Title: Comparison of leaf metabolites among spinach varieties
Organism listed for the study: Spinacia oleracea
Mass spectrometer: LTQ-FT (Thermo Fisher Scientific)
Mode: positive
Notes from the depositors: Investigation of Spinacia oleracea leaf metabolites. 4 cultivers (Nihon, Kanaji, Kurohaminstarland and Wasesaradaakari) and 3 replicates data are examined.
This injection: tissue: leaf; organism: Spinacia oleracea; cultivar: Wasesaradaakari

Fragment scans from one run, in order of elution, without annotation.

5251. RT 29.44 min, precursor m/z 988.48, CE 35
pico 965.81 intens. 1.00
pico 815.38 intens. 0.44
pico 455.32 intens. 0.33
pico 697.29 intens. 0.23
pico 630.25 intens. 0.21
pico 409.01 intens. 0.18
pico 449.39 intens. 0.18
pico 808.53 intens. 0.14
pico 847.54 intens. 0.11
pico 745.22 intens. 0.11
pico 826.45 intens. 0.06
pico 679.37 intens. 0.05

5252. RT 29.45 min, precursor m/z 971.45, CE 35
pico 874.40 intens. 1.00
pico 741.66 intens. 0.90
pico 809.16 intens. 0.57
pico 952.42 intens. 0.56
pico 358.50 intens. 0.46
pico 606.35 intens. 0.46
pico 899.91 intens. 0.40
pico 744.48 intens. 0.36
pico 950.73 intens. 0.32
pico 510.00 intens. 0.26
pico 941.21 intens. 0.24
pico 960.30 intens. 0.22
pico 918.99 intens. 0.15

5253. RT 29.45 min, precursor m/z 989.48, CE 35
pico 709.97 intens. 1.00
pico 870.03 intens. 0.76
pico 473.14 intens. 0.51
pico 838.14 intens. 0.43
pico 752.62 intens. 0.40
pico 816.20 intens. 0.37
pico 853.13 intens. 0.28
pico 935.47 intens. 0.21
pico 874.95 intens. 0.21
pico 939.02 intens. 0.15

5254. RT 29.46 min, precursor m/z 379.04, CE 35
pico 310.94 intens. 1.00
pico 310.10 intens. 0.43

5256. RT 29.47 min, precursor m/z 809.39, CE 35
pico 780.33 intens. 1.00
pico 781.38 intens. 0.74
pico 760.75 intens. 0.47
pico 791.52 intens. 0.40
pico 697.52 intens. 0.25
pico 790.50 intens. 0.24
pico 788.96 intens. 0.20
pico 680.26 intens. 0.18
pico 741.90 intens. 0.16
pico 553.91 intens. 0.15
pico 668.67 intens. 0.14
pico 685.73 intens. 0.14
pico 549.50 intens. 0.13
pico 792.46 intens. 0.13
pico 464.28 intens. 0.12
pico 633.28 intens. 0.10
pico 396.26 intens. 0.10
pico 602.13 intens. 0.10
pico 795.38 intens. 0.09
pico 776.99 intens. 0.08
pico 681.32 intens. 0.08
pico 764.00 intens. 0.08

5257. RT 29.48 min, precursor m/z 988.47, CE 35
pico 958.16 intens. 1.00
pico 826.62 intens. 0.28
pico 889.91 intens. 0.21
pico 409.83 intens. 0.18
pico 789.19 intens. 0.11
pico 437.27 intens. 0.10
pico 773.39 intens. 0.10
pico 650.19 intens. 0.09
pico 971.44 intens. 0.07
pico 427.31 intens. 0.06
pico 341.05 intens. 0.04

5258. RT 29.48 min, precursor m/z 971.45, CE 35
pico 809.49 intens. 1.00
pico 540.41 intens. 0.84
pico 951.87 intens. 0.80
pico 790.57 intens. 0.79
pico 953.79 intens. 0.77
pico 634.06 intens. 0.70
pico 950.28 intens. 0.47
pico 274.21 intens. 0.43
pico 791.75 intens. 0.42
pico 820.35 intens. 0.28
pico 685.56 intens. 0.26
pico 832.06 intens. 0.21
pico 469.51 intens. 0.11

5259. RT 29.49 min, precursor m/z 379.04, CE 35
pico 311.05 intens. 1.00
pico 310.06 intens. 0.38

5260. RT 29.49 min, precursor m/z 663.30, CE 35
pico 631.15 intens. 1.00
pico 506.17 intens. 0.23
pico 448.20 intens. 0.15
pico 613.11 intens. 0.13
pico 474.12 intens. 0.12
pico 627.27 intens. 0.11
pico 491.92 intens. 0.09
pico 595.10 intens. 0.06
pico 587.09 intens. 0.06
pico 645.13 intens. 0.04
pico 401.04 intens. 0.04

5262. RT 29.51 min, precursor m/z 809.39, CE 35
pico 780.36 intens. 1.00
pico 781.46 intens. 0.54
pico 791.31 intens. 0.49
pico 680.31 intens. 0.24
pico 764.54 intens. 0.19
pico 697.63 intens. 0.16
pico 790.14 intens. 0.15
pico 760.65 intens. 0.14
pico 681.48 intens. 0.14
pico 735.39 intens. 0.12
pico 379.10 intens. 0.12
pico 747.61 intens. 0.11
pico 763.34 intens. 0.11
pico 467.51 intens. 0.10
pico 774.05 intens. 0.07
pico 240.00 intens. 0.07
pico 491.98 intens. 0.06
pico 698.46 intens. 0.06
pico 738.27 intens. 0.06
pico 748.66 intens. 0.06
pico 792.57 intens. 0.05
pico 393.26 intens. 0.05

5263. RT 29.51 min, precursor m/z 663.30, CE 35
pico 631.16 intens. 1.00
pico 506.08 intens. 0.19
pico 613.11 intens. 0.16
pico 448.13 intens. 0.13
pico 474.20 intens. 0.11
pico 627.17 intens. 0.11
pico 492.02 intens. 0.10
pico 595.14 intens. 0.06
pico 401.13 intens. 0.05

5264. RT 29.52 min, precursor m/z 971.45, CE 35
pico 828.59 intens. 1.00
pico 855.09 intens. 0.79
pico 307.13 intens. 0.64
pico 647.02 intens. 0.56
pico 757.28 intens. 0.53
pico 508.70 intens. 0.51
pico 937.40 intens. 0.50
pico 581.47 intens. 0.31
pico 599.27 intens. 0.27
pico 886.28 intens. 0.20

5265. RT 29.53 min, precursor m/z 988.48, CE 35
pico 386.95 intens. 1.00
pico 679.59 intens. 0.85
pico 693.10 intens. 0.77
pico 453.58 intens. 0.74
pico 915.49 intens. 0.67
pico 627.49 intens. 0.51
pico 773.00 intens. 0.47
pico 399.51 intens. 0.31

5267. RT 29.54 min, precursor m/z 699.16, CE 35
pico 347.07 intens. 1.00
pico 353.02 intens. 0.13
pico 260.07 intens. 0.09
pico 331.12 intens. 0.06
pico 314.11 intens. 0.04
pico 332.17 intens. 0.04

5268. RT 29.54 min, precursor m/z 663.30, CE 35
pico 631.16 intens. 1.00
pico 506.06 intens. 0.25
pico 613.08 intens. 0.15
pico 448.22 intens. 0.15
pico 474.23 intens. 0.11
pico 492.00 intens. 0.10
pico 595.10 intens. 0.07
pico 587.24 intens. 0.05
pico 627.28 intens. 0.05
pico 645.11 intens. 0.05
pico 401.26 intens. 0.05

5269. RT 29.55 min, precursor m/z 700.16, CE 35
pico 347.16 intens. 1.00
pico 348.11 intens. 0.89
pico 354.01 intens. 0.15
pico 353.06 intens. 0.11
pico 332.03 intens. 0.10
pico 260.09 intens. 0.10
pico 261.18 intens. 0.08
pico 331.02 intens. 0.05
pico 314.15 intens. 0.04

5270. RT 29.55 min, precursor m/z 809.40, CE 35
pico 780.35 intens. 1.00
pico 781.35 intens. 0.47
pico 680.25 intens. 0.41
pico 791.60 intens. 0.39
pico 760.30 intens. 0.27
pico 735.00 intens. 0.25
pico 767.53 intens. 0.19
pico 792.52 intens. 0.14
pico 681.38 intens. 0.13
pico 760.92 intens. 0.12
pico 697.17 intens. 0.10
pico 790.85 intens. 0.09
pico 448.05 intens. 0.09
pico 742.81 intens. 0.08
pico 396.19 intens. 0.08
pico 239.92 intens. 0.07
pico 765.23 intens. 0.07
pico 392.16 intens. 0.07
pico 612.31 intens. 0.07
pico 611.53 intens. 0.06
pico 789.80 intens. 0.06
pico 728.24 intens. 0.06

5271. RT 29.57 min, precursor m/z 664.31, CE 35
pico 632.14 intens. 1.00
pico 507.24 intens. 0.17
pico 614.13 intens. 0.17
pico 449.23 intens. 0.11
pico 475.22 intens. 0.08
pico 628.06 intens. 0.07
pico 493.01 intens. 0.07
pico 506.28 intens. 0.07
pico 448.41 intens. 0.05

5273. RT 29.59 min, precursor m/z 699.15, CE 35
pico 347.06 intens. 1.00
pico 353.10 intens. 0.14
pico 260.06 intens. 0.08
pico 331.01 intens. 0.07
pico 314.12 intens. 0.05

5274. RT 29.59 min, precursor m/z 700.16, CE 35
pico 348.05 intens. 1.00
pico 347.07 intens. 1.00
pico 353.05 intens. 0.17
pico 354.11 intens. 0.15
pico 260.07 intens. 0.10
pico 332.08 intens. 0.09
pico 261.07 intens. 0.08
pico 331.10 intens. 0.07
pico 314.25 intens. 0.05

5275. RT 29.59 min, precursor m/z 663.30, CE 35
pico 631.17 intens. 1.00
pico 506.09 intens. 0.21
pico 448.25 intens. 0.16
pico 613.26 intens. 0.15
pico 474.15 intens. 0.13
pico 491.95 intens. 0.10
pico 627.11 intens. 0.09
pico 595.26 intens. 0.06
pico 587.16 intens. 0.06
pico 401.17 intens. 0.04

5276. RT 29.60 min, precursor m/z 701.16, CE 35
pico 348.14 intens. 1.00
pico 347.14 intens. 0.98
pico 349.10 intens. 0.82
pico 352.98 intens. 0.15
pico 355.12 intens. 0.14
pico 354.01 intens. 0.13
pico 260.12 intens. 0.12
pico 261.13 intens. 0.11
pico 332.10 intens. 0.10
pico 669.13 intens. 0.08
pico 333.14 intens. 0.08
pico 315.18 intens. 0.06
pico 641.04 intens. 0.05
pico 331.12 intens. 0.05
pico 262.07 intens. 0.05
pico 334.07 intens. 0.05
pico 299.15 intens. 0.04

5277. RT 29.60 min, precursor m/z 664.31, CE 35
pico 632.13 intens. 1.00
pico 507.14 intens. 0.15
pico 614.11 intens. 0.15
pico 449.17 intens. 0.11
pico 628.22 intens. 0.07
pico 475.22 intens. 0.06
pico 596.21 intens. 0.06
pico 493.05 intens. 0.06
pico 474.40 intens. 0.05
pico 448.29 intens. 0.05
pico 506.06 intens. 0.04

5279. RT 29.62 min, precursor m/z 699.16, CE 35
pico 347.07 intens. 1.00
pico 352.98 intens. 0.14
pico 260.09 intens. 0.09
pico 331.08 intens. 0.07
pico 314.04 intens. 0.05

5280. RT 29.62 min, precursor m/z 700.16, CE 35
pico 347.06 intens. 1.00
pico 348.07 intens. 0.96
pico 353.06 intens. 0.17
pico 354.11 intens. 0.13
pico 260.08 intens. 0.09
pico 332.08 intens. 0.08
pico 261.05 intens. 0.08
pico 331.06 intens. 0.07
pico 314.08 intens. 0.06
pico 315.19 intens. 0.05

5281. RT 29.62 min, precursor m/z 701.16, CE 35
pico 347.08 intens. 1.00
pico 348.09 intens. 1.00
pico 349.12 intens. 0.94
pico 354.08 intens. 0.16
pico 355.02 intens. 0.15
pico 353.03 intens. 0.14
pico 332.14 intens. 0.11
pico 260.11 intens. 0.11
pico 261.15 intens. 0.10
pico 333.22 intens. 0.09
pico 331.19 intens. 0.07
pico 314.09 intens. 0.06
pico 315.14 intens. 0.06
pico 262.17 intens. 0.05
pico 669.21 intens. 0.04
pico 336.18 intens. 0.04

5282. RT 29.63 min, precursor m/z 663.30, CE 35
pico 631.13 intens. 1.00
pico 506.12 intens. 0.22
pico 613.14 intens. 0.17
pico 448.12 intens. 0.16
pico 474.15 intens. 0.13
pico 491.98 intens. 0.10
pico 627.23 intens. 0.08
pico 401.11 intens. 0.06
pico 595.14 intens. 0.05
pico 587.21 intens. 0.05
pico 645.15 intens. 0.04

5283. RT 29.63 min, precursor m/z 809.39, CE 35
pico 780.34 intens. 1.00
pico 790.31 intens. 0.72
pico 781.42 intens. 0.55
pico 791.29 intens. 0.47
pico 396.29 intens. 0.26
pico 681.36 intens. 0.26
pico 792.37 intens. 0.16
pico 761.10 intens. 0.13
pico 795.52 intens. 0.13
pico 680.37 intens. 0.11
pico 664.33 intens. 0.10
pico 663.46 intens. 0.10
pico 721.38 intens. 0.10
pico 772.95 intens. 0.09
pico 760.33 intens. 0.08
pico 589.30 intens. 0.08
pico 733.89 intens. 0.08
pico 735.40 intens. 0.08
pico 738.84 intens. 0.07
pico 679.35 intens. 0.07
pico 744.92 intens. 0.07
pico 747.65 intens. 0.07

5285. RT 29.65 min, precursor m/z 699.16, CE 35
pico 347.11 intens. 1.00
pico 353.00 intens. 0.14
pico 260.09 intens. 0.09
pico 331.06 intens. 0.07
pico 314.11 intens. 0.04

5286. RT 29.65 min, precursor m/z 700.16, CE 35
pico 347.16 intens. 1.00
pico 348.14 intens. 0.95
pico 352.98 intens. 0.15
pico 353.98 intens. 0.12
pico 332.10 intens. 0.10
pico 260.07 intens. 0.08
pico 261.15 intens. 0.08
pico 331.10 intens. 0.07
pico 315.16 intens. 0.05
pico 333.11 intens. 0.04
